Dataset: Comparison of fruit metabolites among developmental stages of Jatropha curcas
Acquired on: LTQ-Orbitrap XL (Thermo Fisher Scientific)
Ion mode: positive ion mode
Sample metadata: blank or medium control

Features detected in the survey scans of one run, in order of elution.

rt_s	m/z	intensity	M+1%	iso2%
1864	810.379	1.8e4	91	-
1864	376.026	1.7e4	-	-
1866	535.270	3.8e4	-	-
1866	411.454	2.4e4	-	-
1867	558.920	3.0e4	-	-
1867	564.268	2.9e4	-	-
1867	309.987	2.7e4	-	-
1867	378.024	1.8e4	-	-
1867	577.612	1.8e4	-	-
1867	235.163	1.7e4	-	-
1869	1080.552	2.6e4	-	-
1869	155.143	1.8e4	-	-
1873	609.265	1.6e4	-	-
1875	557.276	1.8e4	-	-
1877	102.090	4.2e4	-	-
1877	376.026	1.9e4	-	-
1882	223.988	1.9e4	-	-
1882	199.156	1.9e4	-	-
1884	478.293	3.8e4	30	-
1884	116.143	3.1e4	-	-
1884	148.060	1.7e4	-	-
1886	810.879	1.6e4	-	-
1888	236.165	2.2e4	-	-
1888	102.094	1.5e4	-	-
1890	411.203	2.8e4	-	-
1892	235.170	3.4e4	-	-
1892	412.202	2.1e4	-	-
1892	829.893	1.9e4	-	-
1892	376.029	1.9e4	-	-
1892	810.889	1.6e4	-	-
1896	535.938	1.7e4	-	-
1896	188.733	1.7e4	-	-
1896	577.665	1.5e4	-	-
1896	577.651	1.4e4	64	-
1897	1080.887	2.0e4	-	-
1897	551.610	1.9e4	-	-
1899	547.935	2.3e4	97	-
1899	235.196	1.6e4	-	-
1901	103.088	2.0e4	-	-
1901	188.725	1.7e4	-	-
1901	416.953	1.4e4	-	-
1903	843.454	2.0e4	-	-
1905	226.180	7.7e4	-	-
1905	289.248	4.1e4	-	-
1905	284.295	1.6e4	-	-
1907	555.601	1.8e4	-	-
1909	172.153	3.4e4	-	-
1911	810.388	2.0e4	-	-
1911	563.933	1.9e4	-	-
1911	1361.261	1.5e4	-	-
1912	235.186	8.1e4	-	-
1912	657.265	1.5e4	-	-
1914	553.595	4.6e4	-	-
1920	535.271	4.8e4	-	-
1920	412.202	1.9e4	-	-
1920	413.266	1.6e4	-	-
1922	577.607	1.7e4	-	-
1926	553.930	3.1e4	-	-
1926	116.107	1.6e4	-	-
1926	609.265	1.6e4	-	-
1927	307.990	2.2e4	-	-
1927	235.163	1.7e4	-	-
1929	534.937	6.2e4	-	-
1929	199.157	1.8e4	-	-
1929	555.267	1.5e4	-	-
1931	240.180	1.5e4	-	-
1933	188.728	1.6e4	-	-
1933	810.878	1.6e4	-	-
1935	376.028	2.0e4	-	-
1935	378.025	1.9e4	-	-
1935	236.188	1.7e4	-	-
1937	191.164	2.3e4	-	-
1939	112.087	7.6e4	-	-
1939	116.143	2.8e4	-	-
1939	419.442	2.7e4	-	-
1939	103.131	1.9e4	-	-
1939	188.729	1.7e4	-	-
1939	199.155	1.7e4	-	-
1939	355.230	1.4e4	-	-
1941	192.061	3.6e4	-	-
1941	419.692	2.2e4	-	-
1941	412.201	2.2e4	-	-
1941	148.060	1.7e4	-	-
1942	235.192	3.0e4	-	-
1942	579.270	2.6e4	-	-
1946	411.454	1.8e4	-	-
1946	413.266	1.5e4	-	-
1948	376.048	2.4e4	-	-
1948	810.389	1.9e4	82	-
1948	810.949	1.6e4	-	-
1948	286.015	1.4e4	-	-
1952	635.296	1.5e4	-	-
1954	235.197	1.9e4	-	-
1954	415.950	1.7e4	-	-
1956	829.391	1.6e4	-	-
1957	419.191	3.5e4	-	-
1957	411.700	2.7e4	-	-
1957	301.285	1.8e4	-	-
1957	199.156	1.7e4	-	-
1957	235.164	1.6e4	-	-
